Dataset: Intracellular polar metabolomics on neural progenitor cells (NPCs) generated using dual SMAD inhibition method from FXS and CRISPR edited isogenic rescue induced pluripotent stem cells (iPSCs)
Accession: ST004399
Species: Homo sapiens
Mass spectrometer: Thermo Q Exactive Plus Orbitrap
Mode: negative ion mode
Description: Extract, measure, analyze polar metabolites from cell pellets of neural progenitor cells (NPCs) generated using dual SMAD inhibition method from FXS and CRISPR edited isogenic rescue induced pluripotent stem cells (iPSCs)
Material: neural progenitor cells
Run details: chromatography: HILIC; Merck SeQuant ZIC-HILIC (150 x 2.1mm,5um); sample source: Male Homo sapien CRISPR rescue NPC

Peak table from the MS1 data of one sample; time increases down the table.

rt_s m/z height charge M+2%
268 151.061 2.3e5 - -
268 140.045 2.3e5 - -
268 229.084 2.1e5 - -
268 98.035 2.0e5 - -
268 115.014 2.0e5 - -
268 199.073 1.9e5 - -
268 100.998 1.9e5 - -
268 176.082 1.9e5 - -
268 203.057 1.8e5 - -
268 97.003 1.8e5 - -
268 117.045 1.8e5 - -
268 242.104 1.7e5 - -
268 100.003 1.7e5 - -
268 180.041 1.7e5 - -
268 137.046 1.7e5 - -
268 227.104 1.6e5 - -
268 219.088 1.6e5 - -
268 223.073 1.6e5 - -
268 207.088 1.5e5 - -
268 158.054 1.5e5 - -
268 141.066 1.5e5 - -
268 230.068 1.5e5 - -
268 153.030 1.4e5 - -
268 215.094 1.4e5 - -
268 180.077 1.4e5 - -
268 170.046 1.4e5 - -
268 84.019 1.4e5 - -
268 94.040 1.4e5 - -
268 93.044 1.4e5 - -
268 244.084 1.3e5 - -
268 154.061 1.3e5 - -
268 187.073 1.3e5 - -
268 309.113 1.3e5 - -
268 222.078 1.3e5 - -
268 121.003 1.3e5 - -
268 79.029 1.2e5 - -
268 187.098 1.2e5 - -
268 189.041 1.2e5 - -
268 115.029 1.2e5 - -
268 144.019 1.2e5 - -
268 321.081 1.2e5 - -
268 197.083 1.1e5 - -
268 220.084 1.1e5 - -
268 236.093 1.1e5 - -
268 278.116 1.1e5 - -
268 267.100 1.0e5 - -
268 258.100 9.9e4 - -
268 174.041 9.7e4 - -
268 246.099 9.6e4 - -
268 141.029 9.4e4 - -
268 165.041 9.3e4 - -
268 231.100 9.1e4 - -
268 208.976 8.7e4 - -
268 262.067 8.7e4 - -
268 227.068 8.6e4 - -
268 126.055 8.1e4 - -
268 117.054 8.0e4 - -
268 234.099 7.8e4 - -
268 231.088 7.8e4 - -
268 259.095 7.6e4 - -
268 254.105 7.5e4 - -
268 429.191 8.6e4 - -
269 219.100 3.0e5 - -
269 400.055 1.9e5 1 7
269 445.200 1.5e5 1 -
269 137.071 1.2e5 - -
269 530.280 8.0e4 1 -
271 243.081 2.6e5 - -
271 281.099 2.3e5 - -
271 318.029 2.2e5 1 -
272 302.066 1.1e5 - -
274 133.051 7.5e5 - -
274 218.088 1.8e5 - -
274 218.207 1.4e5 - -
274 176.082 9.6e4 - -
274 149.054 7.4e4 - -
275 251.079 5.4e5 - -
275 278.070 8.5e4 - -
276 84.950 6.0e5 - -
276 218.121 9.3e4 - -
276 394.065 8.6e4 - -
278 93.033 5.3e5 - -
278 218.081 1.3e5 - -
278 103.002 7.5e4 - -
279 148.006 2.0e5 - -
279 471.047 8.3e4 - -
279 143.070 7.7e4 - -
279 121.003 7.7e4 - -
281 76.003 3.1e5 - -
281 190.017 1.2e5 - -
281 452.036 1.0e5 - -
281 78.958 8.6e4 - -
282 181.050 8.5e5 1 -
282 470.046 3.6e5 - -
282 121.028 1.9e5 - -
282 137.023 9.8e4 - -
284 136.014 7.6e4 - -
285 108.038 3.6e5 - -
285 142.040 1.6e5 - -
285 201.089 1.1e5 - -
285 217.073 1.0e5 - -
285 121.059 9.1e4 - -
285 462.174 2.0e5 1 -
286 107.043 7.2e5 - -
286 216.088 6.0e5 - -
286 107.036 1.8e5 - -
286 182.046 1.7e5 - -
286 110.043 1.6e5 - -
286 229.084 1.6e5 - -
286 188.093 1.4e5 - -
286 149.035 1.3e5 - -
286 172.070 1.3e5 - -
286 213.078 1.3e5 - -
286 108.032 1.3e5 - -
286 115.029 1.2e5 - -
286 117.045 1.2e5 - -
286 170.046 1.1e5 - -
286 257.116 1.1e5 - -
286 115.014 9.9e4 - -
286 264.100 9.9e4 - -
286 92.032 9.4e4 - -
286 189.041 9.1e4 - -
286 215.093 8.7e4 - -
286 187.097 8.2e4 - -
286 253.121 8.0e4 - -
286 79.029 7.8e4 - -
286 238.084 7.7e4 - -
288 180.066 1.4e5 - -
288 202.108 9.9e4 - -
288 405.165 8.1e4 1 -
289 243.062 3.1e5 1 -
289 144.029 2.2e5 - -
289 178.017 1.5e5 - -
289 144.066 1.3e5 - -
289 279.039 1.1e5 - -
291 147.044 4.2e5 - -
291 339.039 1.3e5 - -
291 408.142 1.2e5 1 -
294 166.017 2.0e5 - -
294 154.086 7.8e4 - -
294 338.037 7.7e5 - -
294 416.015 8.5e4 1 -
295 121.040 7.2e5 - -
295 351.133 2.1e5 1 -
295 191.093 2.1e5 - -
295 148.062 1.9e5 - -
295 147.030 1.8e5 - -
295 241.084 1.7e5 - -
295 243.100 1.7e5 - -
295 199.073 1.6e5 - -
295 218.068 1.4e5 - -
295 185.046 1.3e5 - -
295 215.093 1.2e5 - -
295 172.051 1.1e5 - -
295 149.035 1.1e5 - -
295 122.071 1.1e5 - -
295 145.991 1.1e5 - -
295 180.077 1.0e5 - -
295 217.073 1.0e5 - -
295 188.082 9.4e4 - -
295 220.084 9.1e4 - -
295 204.063 8.9e4 - -
295 189.003 8.0e4 - -
295 204.052 7.7e4 - -
296 90.008 8.0e5 - -
296 93.033 5.7e5 - -
296 286.912 1.8e5 - -
296 169.051 1.7e5 - -
296 176.082 1.3e5 - -
296 401.204 1.2e5 - -
296 187.072 1.1e5 - -
296 197.083 1.1e5 - -
296 144.019 9.6e4 - -
296 136.039 9.6e4 - -
296 190.062 8.7e4 - -
296 292.140 8.3e4 - -
296 137.046 8.2e4 - -
296 138.055 7.4e4 - -
298 150.022 1.6e5 - -
298 234.921 1.3e5 - -
298 103.998 1.1e5 - -
298 150.041 1.0e5 - -
298 134.972 8.3e4 - -
299 192.087 7.0e5 - -
299 120.065 4.3e5 - -
299 155.946 2.6e5 - -
299 185.111 9.7e4 - -
300 267.066 1.4e5 - -
301 156.943 2.0e5 - -
301 210.931 1.3e5 - -
301 238.128 1.2e5 - -
301 370.869 8.8e4 - -
301 116.906 8.7e4 - -
301 327.168 8.0e4 - -
301 154.050 7.8e4 - -
302 95.979 7.4e5 - -
302 208.934 2.9e5 - -
302 126.019 1.3e5 - -
302 96.968 1.3e5 - -
302 108.032 1.1e5 - -
